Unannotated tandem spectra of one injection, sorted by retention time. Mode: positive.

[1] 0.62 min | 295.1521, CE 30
S (>50%): 282.7242	258.6689	212.7146	209.0448	92.1021	62.5495	56.1054	54.6714

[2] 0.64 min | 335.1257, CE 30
S (>50%): 92.1035
M (10-50%): 97.6658	79.2100	76.1491	52.9212	50.6186

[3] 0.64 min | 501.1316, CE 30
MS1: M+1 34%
S (>50%): 431.8240	92.1034
M (10-50%): 92.0363	59.0614

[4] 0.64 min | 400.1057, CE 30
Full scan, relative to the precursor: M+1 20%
S (>50%): 344.3654	258.0142	257.1942	254.0130	187.8570	147.8414	101.9072	90.0356	78.9607

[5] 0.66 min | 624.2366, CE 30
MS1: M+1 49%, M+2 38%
S (>50%): 603.0912	513.4388	363.4096	239.0943	225.0436	92.1049	92.1001
M (10-50%): 148.1007	84.9766

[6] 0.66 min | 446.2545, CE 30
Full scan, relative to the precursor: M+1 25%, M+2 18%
S (>50%): 88.1127
M (10-50%): 163.0661	87.9181	58.8960	53.0561

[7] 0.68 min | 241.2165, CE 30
S (>50%): 98.9760
M (10-50%): 158.0128	125.9604	116.9866	93.1178
W (<10%): 61.9045

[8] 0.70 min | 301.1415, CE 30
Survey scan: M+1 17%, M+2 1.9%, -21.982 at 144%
S (>50%): 301.1406	200.1994	180.9025	174.1944	83.9123	57.0723
M (10-50%): 71.0964

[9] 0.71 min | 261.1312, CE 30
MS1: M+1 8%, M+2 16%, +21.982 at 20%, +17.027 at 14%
S (>50%): 261.1306
M (10-50%): 120.9680	69.9784	63.9956

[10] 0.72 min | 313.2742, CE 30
S (>50%): 313.2722	262.7890	92.1057	91.0548	57.0708

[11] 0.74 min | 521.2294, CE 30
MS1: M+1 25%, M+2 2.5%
S (>50%): 59.0613
M (10-50%): 299.0919	165.9736	115.0047	92.1047	64.0011	53.9981

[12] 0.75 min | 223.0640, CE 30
S (>50%): 149.0234
M (10-50%): 223.0636	164.9301	159.1172	133.9389	98.9758	92.1019
W (<10%): 102.9871

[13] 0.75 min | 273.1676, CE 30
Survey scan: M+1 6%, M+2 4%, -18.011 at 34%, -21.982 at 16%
S (>50%): 273.1669
M (10-50%): 192.8085	122.1577	92.1010
W (<10%): 79.9451

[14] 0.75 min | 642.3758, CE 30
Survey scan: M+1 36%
S (>50%): 59.0612
M (10-50%): 545.1411	231.8420	121.1035	92.1041

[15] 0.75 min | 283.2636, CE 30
S (>50%): 225.0428	169.4948	110.2803	109.1017	94.7494	80.5346	76.8376	74.4050	70.5830	57.8122

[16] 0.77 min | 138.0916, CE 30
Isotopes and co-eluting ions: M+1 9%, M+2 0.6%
S (>50%): 138.0915
W (<10%): 71.0892

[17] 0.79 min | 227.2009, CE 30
S (>50%): 127.1232	123.0807	84.0813	62.9826
M (10-50%): 227.2006	181.1581	121.1016	95.0857	92.1011	79.0223	69.0708

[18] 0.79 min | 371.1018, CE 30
S (>50%): 292.7354	117.1409	101.0599	92.1055	91.0581	73.0476	59.0614

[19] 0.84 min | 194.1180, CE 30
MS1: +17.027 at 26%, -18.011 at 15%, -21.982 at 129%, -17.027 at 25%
S (>50%): 194.1175
M (10-50%): 135.0446	134.1355	79.8817	73.9607

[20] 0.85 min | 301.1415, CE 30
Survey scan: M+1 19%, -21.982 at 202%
S (>50%): 301.1405	270.9102	240.2317	185.1838	92.1050
M (10-50%): 80.0382

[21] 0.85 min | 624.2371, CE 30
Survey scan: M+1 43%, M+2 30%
S (>50%): 499.2569	406.8686	312.8831	239.0959	151.0567	112.8860	92.1025	67.9807

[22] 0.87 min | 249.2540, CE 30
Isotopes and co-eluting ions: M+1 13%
S (>50%): 132.1384
M (10-50%): 118.1230
W (<10%): 96.9219	92.1055

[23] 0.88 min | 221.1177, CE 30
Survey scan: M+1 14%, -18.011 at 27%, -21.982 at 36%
S (>50%): 221.1164	165.0551	161.0964
M (10-50%): 179.1063	118.1227

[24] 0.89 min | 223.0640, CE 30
S (>50%): 149.0234
M (10-50%): 223.0633	221.2337	197.0362	194.2413
W (<10%): 85.0337	57.0710

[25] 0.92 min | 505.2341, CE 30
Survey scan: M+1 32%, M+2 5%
S (>50%): 59.0613
W (<10%): 446.2081	367.2737	283.0383	260.2573	92.1018	70.0471	63.9743	51.9275

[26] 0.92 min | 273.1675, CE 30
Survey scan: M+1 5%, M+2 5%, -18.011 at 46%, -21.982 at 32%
S (>50%): 273.1673
M (10-50%): 241.7874	88.9126	65.0630	63.0697

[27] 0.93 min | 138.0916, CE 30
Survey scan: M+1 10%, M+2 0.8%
S (>50%): 138.0915
W (<10%): 138.0555

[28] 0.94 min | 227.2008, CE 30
S (>50%): 127.1225	123.0807	121.1013	92.1023	84.0814
M (10-50%): 187.1444	109.1018	109.0649	95.0861

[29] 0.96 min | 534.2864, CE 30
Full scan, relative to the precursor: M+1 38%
S (>50%): 88.1128
M (10-50%): 388.7072	343.2409	233.2283	132.9399	86.9119

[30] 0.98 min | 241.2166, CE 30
S (>50%): 98.9759
M (10-50%): 241.2150	184.0089	163.8840	158.0129	140.0016	116.9859	105.0465	92.1039
W (<10%): 89.0536

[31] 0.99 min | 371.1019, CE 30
S (>50%): 285.0051	256.9066	82.0591	77.0184	59.0612

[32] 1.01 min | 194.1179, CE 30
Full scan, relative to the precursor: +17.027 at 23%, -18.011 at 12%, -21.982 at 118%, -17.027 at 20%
S (>50%): 194.1175
M (10-50%): 153.9003	135.0440	118.8770	113.0309	108.0660	63.9813
W (<10%): 54.9667

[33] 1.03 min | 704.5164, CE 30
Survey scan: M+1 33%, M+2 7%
S (>50%): 92.1038
M (10-50%): 512.9777	393.1720	186.8192	148.0764	101.0883	69.0179

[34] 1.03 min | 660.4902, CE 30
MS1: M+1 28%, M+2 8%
S (>50%): 490.2055	468.2187	304.0278	92.1047	89.0603

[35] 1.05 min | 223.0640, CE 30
S (>50%): 149.0233
M (10-50%): 92.1041	69.0479	57.0709

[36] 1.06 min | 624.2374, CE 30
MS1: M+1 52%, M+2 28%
S (>50%): 356.8661	239.0979	176.1619	60.8926

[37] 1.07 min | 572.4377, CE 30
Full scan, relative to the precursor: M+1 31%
S (>50%): 89.0602
M (10-50%): 482.4964	441.6908	434.9223	307.2303	171.9148	63.0950

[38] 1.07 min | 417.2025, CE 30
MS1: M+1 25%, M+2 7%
S (>50%): 59.0613
M (10-50%): 394.8142	97.4016	92.1043	52.1248

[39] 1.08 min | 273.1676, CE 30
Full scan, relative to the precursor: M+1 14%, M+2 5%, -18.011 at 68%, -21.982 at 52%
S (>50%): 273.1671
M (10-50%): 270.1763	148.8630	85.9611

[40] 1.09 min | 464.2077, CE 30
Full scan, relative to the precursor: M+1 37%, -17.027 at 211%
S (>50%): 91.0549
M (10-50%): 295.9857	181.8912	149.8954	127.0691	67.0083

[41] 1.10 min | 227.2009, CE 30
S (>50%): 210.9162	169.0874	144.0330	121.1022	109.1019	108.8642	103.9985	95.0860	93.0520	84.0814

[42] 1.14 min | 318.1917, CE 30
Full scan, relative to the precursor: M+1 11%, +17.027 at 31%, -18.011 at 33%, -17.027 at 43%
S (>50%): 229.3881	183.8777	92.1014

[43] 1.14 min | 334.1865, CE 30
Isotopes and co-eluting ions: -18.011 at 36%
S (>50%): 137.1761	102.1132	92.1044	63.0594

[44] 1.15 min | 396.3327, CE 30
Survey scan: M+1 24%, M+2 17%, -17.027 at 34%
S (>50%): 89.0603
M (10-50%): 267.2986	133.0860	92.1020	77.9173	71.0863	66.9965

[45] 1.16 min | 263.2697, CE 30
S (>50%): 164.9302	132.1383
M (10-50%): 161.1437	161.0652	119.0191	115.9287	92.1063	92.1010	84.9359

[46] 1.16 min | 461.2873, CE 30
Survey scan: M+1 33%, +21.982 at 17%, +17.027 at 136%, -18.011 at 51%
S (>50%): 59.0613
M (10-50%): 324.7767	134.9659	127.0787	50.0642	50.0059

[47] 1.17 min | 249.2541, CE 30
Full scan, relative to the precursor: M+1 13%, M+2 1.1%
S (>50%): 132.1385
M (10-50%): 118.1230
W (<10%): 243.7534	233.2020

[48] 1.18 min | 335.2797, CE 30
S (>50%): 325.8882	158.0733	128.9241	92.1036	89.0604

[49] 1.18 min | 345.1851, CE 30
S (>50%): 131.0857
M (10-50%): 251.0640	92.1041	59.0613

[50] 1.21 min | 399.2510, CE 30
S (>50%): 266.0885	192.0051	173.9241	92.1016	59.0612
M (10-50%): 249.0389	63.9347

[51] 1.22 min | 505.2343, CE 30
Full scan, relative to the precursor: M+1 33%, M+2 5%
S (>50%): 59.0613
M (10-50%): 106.9383
W (<10%): 130.0518	110.8852	78.9244

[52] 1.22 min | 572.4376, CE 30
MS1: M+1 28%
S (>50%): 469.2722	239.8096	103.9690	102.9844	92.1017	52.0507

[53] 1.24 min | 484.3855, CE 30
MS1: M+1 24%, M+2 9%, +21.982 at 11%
S (>50%): 474.1338	465.4037	209.1171	133.0867	92.1031	89.0602
M (10-50%): 408.0804	90.0572	53.9198	52.0585

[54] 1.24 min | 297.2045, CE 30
S (>50%): 256.8865	217.0638	202.9957	162.8412	144.8875	119.0430	92.1018	81.9632	81.0705	50.9871

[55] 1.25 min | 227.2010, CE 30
S (>50%): 227.1994	135.1180	123.0809	121.1018	109.1015	92.1024
M (10-50%): 169.0872	149.0233	144.0323	109.0650	107.0866	90.0820	84.0814	83.0859

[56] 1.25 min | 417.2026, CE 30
S (>50%): 59.0613
M (10-50%): 257.1016	233.2488	203.9640	142.9483	92.1032	57.0807

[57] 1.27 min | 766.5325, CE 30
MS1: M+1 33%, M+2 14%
S (>50%): 512.7122	327.6740	140.8848	92.1034

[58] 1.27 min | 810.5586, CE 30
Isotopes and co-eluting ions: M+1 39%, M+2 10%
S (>50%): 522.0696	92.1021
M (10-50%): 359.4427	307.9000	75.0913

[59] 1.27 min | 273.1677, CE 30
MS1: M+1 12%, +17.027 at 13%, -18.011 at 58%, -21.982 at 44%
S (>50%): 273.1669
M (10-50%): 195.0489	177.7878	147.0189	143.1731

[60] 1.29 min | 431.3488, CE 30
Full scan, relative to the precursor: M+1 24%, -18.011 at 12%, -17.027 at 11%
S (>50%): 59.0614
M (10-50%): 429.7540	384.7120	92.1028

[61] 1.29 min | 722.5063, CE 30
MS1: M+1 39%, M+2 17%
S (>50%): 650.7581	203.7715	168.9077	97.1133	68.8956

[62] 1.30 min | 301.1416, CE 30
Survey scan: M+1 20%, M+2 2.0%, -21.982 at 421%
S (>50%): 301.1391	271.0052	184.7757	122.8785	120.8954

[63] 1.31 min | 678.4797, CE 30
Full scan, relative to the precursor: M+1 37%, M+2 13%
S (>50%): 501.0081	315.1653	95.0449	92.1022	75.0599

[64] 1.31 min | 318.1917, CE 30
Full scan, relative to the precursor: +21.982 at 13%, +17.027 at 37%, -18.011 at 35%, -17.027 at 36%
S (>50%): 297.0563	272.7637	155.9897	92.1027	71.0792

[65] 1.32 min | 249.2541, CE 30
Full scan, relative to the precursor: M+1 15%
S (>50%): 132.1385
M (10-50%): 118.1231
W (<10%): 86.0971	76.0774

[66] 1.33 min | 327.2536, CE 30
S (>50%): 98.9848	92.1011
M (10-50%): 186.0109	167.0135	137.0582	130.1009	129.0541	95.0862	92.1065	82.9411	77.0063

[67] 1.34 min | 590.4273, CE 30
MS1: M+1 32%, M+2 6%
S (>50%): 149.8288	107.1978	103.5243	92.1033	55.1853

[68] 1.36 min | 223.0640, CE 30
S (>50%): 149.0236
M (10-50%): 92.1039	68.9258
W (<10%): 95.1497	65.2633	53.7617

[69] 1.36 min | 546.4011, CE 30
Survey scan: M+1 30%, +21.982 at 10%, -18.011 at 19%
S (>50%): 365.7577	244.1952	207.0325	162.0129	89.0607	72.9053	66.8894

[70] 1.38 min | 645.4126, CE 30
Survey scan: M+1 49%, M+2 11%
S (>50%): 59.0613
M (10-50%): 638.1440	631.3815	63.9281	61.9742

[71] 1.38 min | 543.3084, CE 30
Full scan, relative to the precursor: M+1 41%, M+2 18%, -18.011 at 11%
S (>50%): 59.0614
M (10-50%): 191.2050	174.8093	92.1025

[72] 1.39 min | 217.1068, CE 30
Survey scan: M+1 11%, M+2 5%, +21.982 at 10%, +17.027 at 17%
S (>50%): 217.1058
M (10-50%): 173.0807	155.0707	111.0445
W (<10%): 114.0914	102.9931	72.0447

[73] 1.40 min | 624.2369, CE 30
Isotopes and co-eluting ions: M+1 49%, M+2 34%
S (>50%): 92.1024
M (10-50%): 559.1513	392.6707	267.9041	217.0193

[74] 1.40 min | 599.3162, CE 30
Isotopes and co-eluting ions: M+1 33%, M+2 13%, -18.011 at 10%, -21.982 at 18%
S (>50%): 92.1051	59.0612
M (10-50%): 500.2634	463.0589	57.0832

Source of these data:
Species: Homo sapiens
MS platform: Thermo Q Exactive Orbitrap
Method: positive ion mode, C18 reversed phase
Material: melanoma cells
Extract: methanol
Strain: A375
Run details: chromatography: Reversed phase; Phenomenex Kinetex C18 (30 x 2.1mm,1.7 um)
Project: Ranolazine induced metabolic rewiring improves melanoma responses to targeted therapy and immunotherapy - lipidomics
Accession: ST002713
